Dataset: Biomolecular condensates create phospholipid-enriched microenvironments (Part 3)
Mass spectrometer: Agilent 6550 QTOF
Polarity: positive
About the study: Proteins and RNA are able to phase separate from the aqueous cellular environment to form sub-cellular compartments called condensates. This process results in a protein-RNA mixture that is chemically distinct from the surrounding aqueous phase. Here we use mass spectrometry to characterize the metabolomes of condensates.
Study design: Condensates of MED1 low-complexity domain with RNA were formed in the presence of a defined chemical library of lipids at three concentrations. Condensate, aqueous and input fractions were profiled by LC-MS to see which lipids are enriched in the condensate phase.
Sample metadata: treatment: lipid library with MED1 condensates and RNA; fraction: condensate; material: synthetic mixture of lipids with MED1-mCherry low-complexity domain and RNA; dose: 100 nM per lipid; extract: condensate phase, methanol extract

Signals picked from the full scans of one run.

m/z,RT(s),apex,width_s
261.084,519,1.0e5,12
118.086,520,2.3e5,10
162.004,520,9.3e4,12
428.266,520,5.3e4,10
219.138,521,8.2e4,63
237.221,521,5.6e4,105
705.489,522,6.4e4,14
237.113,523,3.4e5,121
358.208,526,1.6e5,9
363.164,526,6.2e4,9
264.084,527,8.5e5,12
234.085,527,1.2e5,13
131.045,527,5.8e4,13
306.130,528,1.1e5,32
622.446,529,1.7e6,10
286.065,529,8.3e4,13
700.423,530,3.0e5,10
134.045,534,3.4e5,14
88.039,534,9.8e4,15
205.082,536,7.6e4,18
114.066,539,7.6e4,12
102.055,539,5.3e4,25
727.500,539,5.1e4,14
120.065,540,2.4e5,11
412.232,540,6.0e4,10
740.463,541,5.5e4,15
355.011,542,1.2e5,11
231.061,543,1.1e5,10
220.093,543,1.1e5,24
402.233,544,1.5e5,10
225.149,545,4.4e5,98
325.202,546,4.0e5,89
310.202,548,2.4e5,107
311.187,549,6.6e5,62
294.205,549,2.4e5,121
221.118,549,1.2e5,121
349.018,550,5.0e5,12
321.130,550,3.3e6,72
226.152,550,7.2e4,89
697.028,550,5.3e4,11
